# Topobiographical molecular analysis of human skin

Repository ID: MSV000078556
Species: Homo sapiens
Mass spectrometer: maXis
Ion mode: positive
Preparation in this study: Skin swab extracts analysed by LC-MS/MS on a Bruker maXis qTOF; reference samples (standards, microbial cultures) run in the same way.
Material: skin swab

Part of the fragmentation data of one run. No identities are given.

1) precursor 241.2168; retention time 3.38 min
105.0364=19.4
121.0340=20.2
123.1129=29.0
135.0747=19.4
140.1427=21.8
149.0641=22.6
153.0889=19.4
163.0755=19.4
171.0919=21.8
181.1223=28.2
183.0459=20.2
191.0595=21.0
209.1490=25.8
213.0988=20.2
221.1137=21.0
223.1324=40.3
239.0891=100.0
239.2407=33.1

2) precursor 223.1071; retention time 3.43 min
95.0465=75.9
105.0296=79.4
107.0507=96.5
109.0222=75.9
109.0990=82.7
119.0836=82.7
137.0599=86.2
141.9559=75.9
155.9780=75.9
163.1148=89.7
164.1193=86.2
175.0282=82.7
179.1033=79.4
179.9521=82.7
189.1304=93.1
200.0582=93.1
205.1248=100.0
217.1199=82.7

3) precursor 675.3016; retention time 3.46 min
125.0584=8.0
151.0386=100.0
152.0419=12.0
153.0505=9.2
163.0751=8.2
169.0509=11.3
181.0491=21.6
221.1099=9.5
246.0709=7.1
295.0818=16.8
313.0917=73.1
314.0958=34.4
327.1616=18.1
328.1625=9.5
337.1038=17.0
346.1693=7.8
365.1355=38.5
435.1807=10.5

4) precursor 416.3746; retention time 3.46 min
105.0362=56.0
109.0617=50.0
126.1311=56.0
131.0840=52.0
159.1210=54.0
166.1583=52.0
171.0738=52.0
218.1084=50.0
253.1975=90.0
260.1871=70.0
289.1438=52.0
300.2147=100.0
330.0481=52.0
337.0634=58.0
377.2249=58.0
379.2174=80.0
382.2931=78.0
413.2588=54.0

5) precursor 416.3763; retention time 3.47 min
100.1112=33.3
138.9846=36.2
183.1293=37.7
184.1396=30.4
191.0655=59.4
207.0618=36.2
225.1109=33.3
261.1339=34.8
295.2338=34.8
317.2047=39.1
324.1545=31.9
379.2508=55.1
384.2310=36.2
385.2550=34.8
396.1066=36.2
398.3455=31.9
400.3064=100.0
413.2471=39.1

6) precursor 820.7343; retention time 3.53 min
129.1071=40.5
143.1172=100.0
171.1137=38.1
221.0786=52.4
271.0938=38.1
285.1545=39.3
371.2096=44.0
378.0981=34.5
430.9214=35.7
449.7616=34.5
526.3425=42.9
527.3344=45.2
649.6677=36.9
670.3824=52.4
673.8950=38.1
696.4323=40.5
706.3737=59.5
768.4191=40.5

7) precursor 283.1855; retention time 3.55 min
105.0321=3.7
105.0688=3.7
106.9994=4.2
107.0492=100.0
108.0518=10.9
111.1269=3.6
133.0619=7.0
134.0622=4.3
147.0804=10.3
153.1250=5.6
163.0742=5.4
175.1203=3.6
189.1270=15.2
190.1257=11.6
193.1008=3.9
209.1087=4.2
265.0812=3.7
281.1621=4.2

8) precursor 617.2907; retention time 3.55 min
119.0852=54.6
129.0691=54.6
235.1357=63.6
271.0872=59.1
284.1483=61.4
295.8422=63.6
300.1529=61.4
317.0844=56.8
317.1185=56.8
338.1117=63.6
387.2299=59.1
394.1621=72.7
483.2996=56.8
588.3292=63.6
614.2476=100.0
614.7393=72.7
615.2719=59.1
615.7432=70.5

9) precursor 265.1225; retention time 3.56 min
102.0474=9.5
115.0563=22.2
117.0704=19.0
127.0536=7.6
128.0608=11.1
145.0654=22.0
155.0572=11.1
173.0598=100.0
190.0624=49.1
191.0687=17.6
203.0703=20.4
204.0751=9.7
205.0860=79.9
206.0866=23.6
217.0847=50.2
218.0897=10.7
219.0971=8.1
235.0969=10.9

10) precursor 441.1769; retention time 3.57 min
133.0856=62.5
137.0856=57.5
153.0201=60.0
161.0545=65.0
205.0811=87.5
221.0782=60.0
233.0754=60.0
235.1005=60.0
293.0685=62.5
307.1009=62.5
320.1115=57.5
343.2015=57.5
348.1178=65.0
379.2085=67.5
391.2506=77.5
404.1642=72.5
439.2404=100.0
439.3572=67.5

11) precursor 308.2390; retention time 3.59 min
94.0634=33.7
107.0549=27.2
122.0601=38.0
123.0668=27.2
127.0411=26.1
131.0499=25.0
136.0772=54.3
149.1006=26.1
162.0940=37.0
162.1261=29.3
167.1105=25.0
171.1154=28.3
178.1273=25.0
179.1025=26.1
179.1257=46.7
192.1374=52.2
193.1530=26.1
290.2095=100.0

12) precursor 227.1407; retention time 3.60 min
105.0326=7.8
107.0508=8.1
109.1012=13.4
121.1023=9.9
128.1145=9.6
131.0863=8.4
135.1177=12.7
139.0785=7.5
142.9813=8.7
145.1030=13.4
149.0598=44.1
151.1102=9.3
163.1110=100.0
164.1127=12.1
181.1234=25.5
191.1050=7.8
209.1176=70.2
209.1555=8.1

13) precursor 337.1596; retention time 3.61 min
121.0976=18.3
125.9432=19.2
139.0761=20.8
144.0579=20.0
162.1008=24.2
163.0642=19.2
202.1138=18.3
206.1017=19.2
221.1522=20.0
223.1020=20.8
287.1055=20.0
289.0931=20.0
289.1168=22.5
299.2066=22.5
311.1927=19.2
321.1940=19.2
335.1816=100.0
335.2221=32.5

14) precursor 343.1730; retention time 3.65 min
101.0584=7.4
105.0334=44.1
107.0508=7.6
125.0967=7.4
127.0792=11.7
127.1128=7.4
143.1073=6.5
163.0759=100.0
164.0792=21.8
167.0360=6.5
181.0490=9.8
185.0446=6.5
220.1038=7.1
247.1700=7.6
291.1605=7.1
311.1856=7.1
328.0862=7.6
341.2686=8.4

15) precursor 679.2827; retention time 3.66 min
131.0840=7.3
173.0846=6.5
263.9333=6.8
271.1658=9.0
300.6974=7.5
337.1059=57.1
337.1656=10.8
338.1049=7.8
346.2247=7.0
348.7152=6.8
349.2018=9.8
363.1785=7.8
365.1362=100.0
366.1370=20.8
367.1389=10.8
391.2348=8.0
445.9286=6.5
641.1820=7.3

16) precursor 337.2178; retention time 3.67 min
99.0438=56.4
107.0449=53.9
115.0830=61.5
147.1164=64.1
177.1309=71.8
187.0949=56.4
203.0985=64.1
208.1446=64.1
210.0507=56.4
235.1357=74.4
251.0012=59.0
253.1382=61.5
275.1319=59.0
277.1340=92.3
303.1579=61.5
314.7661=64.1
319.2086=64.1
335.1834=100.0

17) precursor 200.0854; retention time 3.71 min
89.0369=7.8
91.0548=27.1
97.0946=5.3
106.9943=5.9
109.1011=5.6
111.0410=5.9
125.1011=6.4
129.0546=5.3
142.0436=5.9
155.0169=100.0
155.1077=6.4
156.0207=9.2
157.0082=6.1
163.9971=5.9
169.1599=7.3
183.0835=8.7
184.0749=6.7
191.0177=5.6

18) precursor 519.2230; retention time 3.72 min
163.0387=96.3
167.0744=81.5
197.0299=96.3
200.0695=85.2
202.1390=100.0
278.1013=85.2
299.0929=88.9
328.0608=85.2
330.0913=88.9
378.9103=85.2
418.1690=88.9
441.1508=100.0
465.2491=100.0
480.7023=88.9
484.2528=96.3
501.2260=92.6
504.7754=92.6
517.2406=96.3

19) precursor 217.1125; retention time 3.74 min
91.0532=31.7
92.0601=7.3
109.1053=6.0
155.0170=82.2
156.0210=8.8
157.0143=14.8
160.9940=5.4
173.0823=6.0
174.0747=6.3
183.0997=8.2
197.1164=6.0
200.0742=100.0
201.0765=13.6
202.0684=6.0
203.0736=12.1
204.0716=8.5

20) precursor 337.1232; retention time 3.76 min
103.0528=9.5
105.0362=13.1
141.1092=9.5
143.9743=10.9
185.0851=9.0
209.1095=11.3
239.1127=9.0
265.1525=9.5
267.0108=10.4
277.1413=10.0
279.1202=10.4
291.2130=11.8
301.1906=10.4
315.1472=11.8
317.1693=11.8
319.1883=14.5
334.0405=10.0
335.1811=100.0

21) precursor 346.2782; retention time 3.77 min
105.0337=15.8
106.0389=29.2
123.0808=16.6
131.0840=16.2
135.1112=16.2
163.0742=38.7
164.0788=67.2
189.1293=17.0
193.1582=32.0
197.1304=15.4
211.1713=88.1
212.1716=24.1
275.2023=37.9
293.2100=70.4
294.2153=15.8
311.2220=100.0
312.2261=24.1
321.0972=30.4

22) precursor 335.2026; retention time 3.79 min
106.0360=47.8
135.1210=47.8
143.0978=52.2
145.0667=50.0
149.0599=78.3
169.0902=54.4
208.0644=47.8
220.1392=50.0
227.0182=56.5
233.1796=54.4
244.2125=50.0
257.0983=54.4
296.0441=54.4
299.2375=54.4
311.6803=58.7
313.8885=52.2
320.7701=52.2
333.1686=100.0

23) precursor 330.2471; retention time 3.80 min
105.0343=14.7
132.0555=7.4
141.0644=8.9
149.0591=100.0
149.1953=9.2
209.1170=31.9
210.1217=14.4
213.1425=8.3
218.0879=8.3
223.1257=8.0
228.1039=7.7
269.1659=8.6
272.0670=7.7
277.1808=11.4
295.1905=64.7
296.1897=13.8
299.0965=8.0
311.1948=8.3

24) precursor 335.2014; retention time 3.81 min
124.0449=31.0
141.0928=33.8
143.1073=32.4
149.0594=100.0
150.0638=84.5
153.0545=32.4
182.1540=35.2
207.0962=32.4
228.1670=32.4
251.0706=32.4
257.1876=33.8
277.1419=54.9
284.1888=32.4
315.2109=32.4
317.1766=35.2
333.1002=39.4
333.1666=46.5
333.2066=90.1

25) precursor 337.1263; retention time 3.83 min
98.0550=23.6
107.0508=19.1
136.0725=21.8
150.0659=19.1
150.9855=20.0
152.0805=21.8
153.0594=19.1
187.1466=20.9
215.0246=20.0
225.1707=20.9
242.1228=23.6
258.0875=22.7
263.0911=20.9
275.1221=27.3
299.2031=23.6
314.0435=22.7
335.1836=100.0
335.2161=29.1

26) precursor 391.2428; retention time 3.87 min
143.0946=9.7
157.0889=12.2
160.9890=14.7
161.0586=8.3
161.0919=9.7
199.1091=8.6
203.1184=9.0
217.1432=13.7
231.1277=46.4
232.1273=15.5
233.1202=12.2
236.1705=8.6
245.1366=25.2
273.1569=9.7
355.2091=46.4
373.2238=100.0
374.2232=18.3
389.1861=10.4

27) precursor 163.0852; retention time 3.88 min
97.0418=3.2
101.9518=4.1
105.0329=100.0
105.0689=3.7
106.0371=12.5
135.0471=3.6
144.0532=4.5
145.0625=8.1
147.9715=3.9
157.0428=3.7

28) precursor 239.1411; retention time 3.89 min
91.0576=3.7
105.0344=50.4
106.0370=6.6
163.0759=100.0
164.0791=11.8
198.0753=2.2
219.1110=2.5

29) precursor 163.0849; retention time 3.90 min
98.8738=4.1
103.0549=4.1
104.0564=3.9
105.0335=100.0
106.0370=18.7
113.9618=3.9
131.0499=4.1
135.0448=5.3
135.9705=4.1
139.9803=4.5
143.9983=4.5

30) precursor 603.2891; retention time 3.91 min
104.1112=6.0
110.0711=6.7
126.0972=5.5
195.1341=5.5
203.0703=6.0
209.1499=5.8
253.1953=6.0
259.0994=5.5
261.1105=16.4
307.1584=5.8
365.1363=100.0
366.1386=23.3
374.0538=5.8
387.1405=6.7
407.2520=6.2
438.1248=6.9
588.6528=6.5
601.5735=5.8

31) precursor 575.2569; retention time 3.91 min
109.1012=8.0
168.1093=8.0
197.1250=7.3
229.0750=8.0
244.1318=7.3
261.1107=18.0
277.1376=7.0
307.1724=8.0
325.2008=7.3
337.1047=100.0
338.1118=14.4
338.1742=7.3
365.1359=27.8
434.4619=8.9
520.2863=7.0
559.3224=7.6
564.7335=8.0
572.6752=7.3

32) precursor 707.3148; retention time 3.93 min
107.0488=14.3
111.0809=9.9
173.1370=15.4
195.1119=9.6
221.1197=9.6
251.1539=11.0
295.9757=9.9
363.1765=13.6
365.1355=100.0
366.1389=23.5
367.2142=17.3
394.2203=9.9
419.0480=10.7
419.2759=9.6
500.0475=11.0
546.8196=10.7
652.6208=10.7
664.0273=10.3

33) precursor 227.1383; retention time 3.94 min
105.0314=43.1
105.9347=44.8
109.1021=63.8
111.0851=44.8
125.0990=46.5
127.1119=43.1
141.0952=51.7
149.0627=100.0
150.0636=44.8
152.0649=50.0
163.9387=41.4
166.0815=41.4
171.1113=41.4
175.0731=44.8
179.1371=43.1
189.1019=58.6
209.0789=41.4
225.1021=43.1

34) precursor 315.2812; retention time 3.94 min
105.0335=26.2
105.0696=6.3
106.0398=6.5
109.0680=6.5
133.0651=5.5
147.1141=5.5
149.0599=100.0
150.0632=14.1
156.1471=6.0
177.0755=5.5
202.1364=5.8
212.2015=87.5
213.2048=37.7
223.1110=6.8
226.1085=6.3
231.1348=6.8
232.1819=6.3
243.1418=5.5

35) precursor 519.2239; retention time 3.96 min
161.0596=36.5
175.0698=36.5
216.1106=39.7
223.0308=36.5
224.1486=36.5
225.1111=44.4
241.0692=39.7
243.0604=71.4
261.1060=100.0
277.0846=36.5
282.1346=39.7
289.0898=38.1
292.1369=36.5
388.1267=36.5
391.1447=42.8
399.1240=44.4
436.2292=38.1
465.2426=42.8

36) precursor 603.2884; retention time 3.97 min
260.1263=3.1
261.1083=26.7
306.1349=3.4
323.0711=3.0
329.1964=3.0
336.8848=4.1
365.0644=3.3
365.1348=100.0
365.1922=6.3
365.9158=3.5
366.1393=22.4
367.1396=9.5
367.1696=4.6
367.2096=3.3
376.2334=3.4
435.2580=3.7
484.1483=3.7
503.1780=3.1

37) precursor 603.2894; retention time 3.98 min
97.0868=2.6
180.0990=2.4
197.0133=2.6
222.1645=2.7
224.1366=3.4
233.1219=2.4
246.0834=2.7
261.1098=23.3
262.1093=3.7
361.0901=2.9
363.1763=4.4
365.1374=100.0
366.1416=19.8
367.1461=4.7
386.1212=4.1
482.6618=3.0
566.6768=2.6
600.0317=2.6

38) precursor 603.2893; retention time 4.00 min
119.0821=2.7
155.0459=2.9
177.8328=2.9
225.1258=3.2
261.1122=27.4
262.1154=5.0
355.1153=3.0
365.1367=100.0
365.1850=5.3
366.1391=23.9
367.1446=11.6
374.2650=2.8
387.2573=2.8
420.2207=3.0
433.1736=5.8
475.1562=3.0
534.5268=2.9
552.0808=3.2

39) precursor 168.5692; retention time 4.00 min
97.0291=14.2
97.1083=15.4
99.0435=43.2
101.0256=14.8
105.0352=27.8
105.0728=15.4
107.0851=100.0
111.0440=65.7
117.0678=32.5
121.0975=13.6
125.0956=85.8
129.0577=14.8
135.0806=20.7
141.0560=13.6
148.0439=16.6
151.1028=16.0
153.0901=68.1
157.0527=14.8

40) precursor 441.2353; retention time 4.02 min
113.0805=80.0
143.1026=83.3
167.0360=100.0
170.1364=76.6
178.1167=86.6
178.9988=80.0
190.0765=89.9
193.0871=80.0
200.0163=76.6
211.0693=83.3
224.1545=76.6
228.0890=93.3
236.0758=89.9
255.1161=80.0
334.1933=93.3
343.4116=80.0
348.2440=80.0
407.3000=80.0

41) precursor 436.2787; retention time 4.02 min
111.0454=6.7
113.0601=5.8
155.0691=30.7
156.0734=10.6
173.0800=2.9
174.0846=3.1
213.1116=2.4
217.1075=6.0
218.1114=3.3
227.1329=3.2
231.1237=2.8
245.1368=6.5
261.1323=3.7
389.1839=9.9
390.1893=4.0
433.2066=100.0
434.2111=97.4
436.2768=3.1

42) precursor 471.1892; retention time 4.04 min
119.0865=26.5
163.1149=32.5
213.1076=25.3
218.1319=31.3
226.0875=26.5
233.0490=27.7
236.0819=30.1
240.0945=26.5
260.1389=30.1
261.1079=100.0
332.1175=28.9
341.2485=28.9
357.0927=25.3
433.2732=26.5
451.2260=26.5
453.1920=28.9
455.2499=30.1
466.1632=27.7

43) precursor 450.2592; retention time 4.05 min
111.0439=4.3
113.0602=3.6
127.0750=4.6
155.0700=17.0
173.0810=2.8
217.1080=2.6
227.1295=2.2
236.0813=3.5
389.1799=2.3
433.2068=100.0
434.2086=31.3
435.2119=5.2

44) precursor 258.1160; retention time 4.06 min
105.0337=37.7
106.0376=4.9
112.9937=2.2
117.0912=18.4
118.0923=4.9
160.9904=4.7
163.0757=100.0
164.0784=16.7
179.0005=6.8
197.0128=6.8
197.0822=12.3
198.0847=2.3
206.0867=3.5
209.0659=3.4
215.0237=7.3
239.1278=69.1
240.1323=23.9
241.1357=3.0

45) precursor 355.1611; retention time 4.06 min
106.0370=8.5
115.0382=8.9
133.1040=9.6
155.0740=19.9
167.0025=8.9
167.0668=9.2
203.0264=11.1
206.1016=8.9
226.0486=9.2
235.0938=18.8
236.0807=100.0
237.0788=8.9
241.0721=9.2
248.0835=8.5
258.1062=9.2
266.1019=8.5
283.0789=8.9
291.0736=11.4

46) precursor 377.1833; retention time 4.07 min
105.0314=4.1
111.0830=3.0
115.0381=3.2
125.0956=3.2
157.0901=3.2
179.0005=4.4
197.0132=7.8
216.0316=3.1
241.1092=3.1
258.1005=100.0
259.1018=13.6
260.1000=5.1
277.0767=5.6
295.0848=7.6
296.0830=4.7
297.0781=3.2
313.0968=3.7
343.2216=3.9

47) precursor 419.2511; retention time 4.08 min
149.0631=10.8
175.0983=11.2
197.0105=14.6
213.1116=14.2
217.1503=24.6
227.1276=65.8
231.1218=34.2
236.0941=10.4
241.0474=10.4
245.1374=50.8
261.0794=11.2
263.1588=10.4
383.2091=34.2
385.2100=15.4
387.2370=57.1
401.2165=100.0
402.2285=25.4
419.2465=19.2

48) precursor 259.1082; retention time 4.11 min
105.0667=22.6
106.0883=20.9
107.0857=21.7
109.1011=19.1
117.0969=17.4
149.1310=37.4
163.0725=38.3
164.0765=97.4
197.0063=20.0
199.1689=100.0
200.1736=25.2
207.0560=19.1
209.1526=27.8
217.9909=19.1
238.0839=23.5
240.1328=27.8
250.1357=23.5
257.2458=33.1

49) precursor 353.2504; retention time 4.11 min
105.0332=67.4
107.0857=81.3
116.9998=46.5
134.0898=46.5
148.0826=51.2
171.1023=62.8
177.0542=53.5
201.0776=60.5
218.0878=46.5
227.0938=62.8
237.9980=65.1
249.1507=55.8
268.1100=51.2
277.2101=53.5
319.0913=48.8
335.1497=51.2
349.2091=62.8
351.2130=100.0

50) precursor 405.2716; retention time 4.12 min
125.0951=6.0
171.1018=10.7
189.1131=13.5
199.1315=3.0
217.1446=21.5
218.1479=3.6
227.1271=18.9
228.1286=2.5
245.1387=29.2
246.1405=4.8
275.2002=2.2
285.1738=3.4
369.2280=19.5
370.2278=4.4
387.2387=100.0
388.2397=19.6
389.2452=2.6
403.2173=2.3

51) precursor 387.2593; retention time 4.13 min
76.8762=19.4
93.0702=19.4
123.1188=19.4
125.0960=51.5
171.1031=100.0
189.1146=29.1
199.1289=30.6
227.1282=83.6
239.1621=17.9
251.0833=20.2
293.2064=31.4
307.1515=17.9
308.1035=19.4
315.1580=18.7
327.0931=17.9
351.2229=19.4
367.1566=22.4
369.2310=40.3

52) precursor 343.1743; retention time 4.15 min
95.0879=7.3
105.0340=66.3
106.0343=7.0
123.0880=6.1
163.0754=100.0
164.0794=17.9
171.1077=6.7
184.1371=7.3
186.0549=7.6
193.9916=7.6
213.1107=7.6
222.1173=7.0
226.1206=7.9
237.0729=7.6
255.0019=6.4
261.1920=7.6
325.2022=6.7
327.1255=6.4

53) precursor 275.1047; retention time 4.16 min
95.0841=78.8
109.0701=60.6
129.0524=78.8
149.1371=90.9
152.1336=81.8
152.9906=69.7
169.1213=69.7
191.0993=87.9
191.1416=78.8
193.1645=72.8
193.9774=60.6
206.0333=60.6
213.0961=69.7
228.9666=75.7
231.2165=72.8
245.0802=72.8
257.2526=100.0
268.1558=75.7

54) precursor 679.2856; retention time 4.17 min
101.0624=9.4
117.0720=12.3
163.0795=9.1
179.0893=8.1
184.0912=9.7
227.1651=10.1
243.0984=13.6
331.6757=8.8
337.1043=64.3
338.1108=11.4
349.1723=9.1
365.1344=100.0
366.1417=22.7
447.2677=8.8
495.1513=8.8
539.8358=8.8
543.3013=9.4
677.3856=8.8

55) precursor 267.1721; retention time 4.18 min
109.0295=52.6
127.0736=63.2
133.0627=65.8
149.0569=100.0
165.1552=50.0
167.1387=50.0
173.1317=52.6
185.0987=50.0
197.1165=52.6
198.0811=60.5
203.1852=60.5
207.1116=57.9
207.1392=50.0
245.0739=71.1
249.1491=34.2
259.1266=52.6
265.0930=39.5
265.1361=100.0

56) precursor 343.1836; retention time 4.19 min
105.0331=51.8
111.0809=6.9
116.0641=6.4
124.9366=5.9
139.0409=5.5
139.1089=5.9
162.0603=5.9
163.0750=100.0
164.0811=15.9
167.9803=6.4
171.1154=6.4
217.1991=5.2
232.1272=5.0
243.1014=5.0
272.0506=5.7
288.1709=5.9
289.1785=10.0
307.1862=7.1

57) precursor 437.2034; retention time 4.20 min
115.0553=19.4
151.0539=19.4
160.9965=20.2
208.0816=20.9
226.0785=29.5
235.1327=32.6
236.1338=18.6
285.1078=20.2
307.1896=18.6
313.0472=18.6
317.1386=36.4
373.1044=19.4
374.6575=20.9
377.1545=100.0
378.1621=29.5
435.1613=21.7
435.2326=45.0
435.2722=64.3

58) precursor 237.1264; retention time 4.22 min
95.0911=4.0
97.0662=4.2
98.0688=4.2
105.0335=48.2
109.1033=3.8
115.0748=20.4
116.0822=3.7
117.0885=4.2
128.0627=3.8
135.0609=4.3
137.0926=3.7
143.0169=4.3
163.0758=100.0
164.0797=8.3
196.0656=4.8
197.0133=4.6
197.0942=4.8
221.1492=3.8

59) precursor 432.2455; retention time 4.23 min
101.0984=5.0
123.0416=4.6
125.0969=7.7
127.0769=4.6
131.0909=4.6
154.0918=4.6
189.1127=9.4
227.1270=54.0
228.1278=9.8
235.1313=10.9
245.1390=100.0
246.1418=8.7
247.1439=5.9
261.1132=5.7
397.2197=20.1
398.2292=7.0
415.2310=52.9
416.2394=11.1

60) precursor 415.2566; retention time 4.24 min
91.0557=11.0
97.1008=14.2
105.0362=10.0
105.0708=9.6
125.0961=50.9
171.1005=64.8
189.1125=51.9
227.1289=100.0
228.1319=26.7
245.1368=36.7
259.0932=16.7
261.1109=33.1
262.1157=10.3
265.1752=10.0
266.0955=11.4
295.2031=14.9
397.2256=43.8
398.2157=11.4
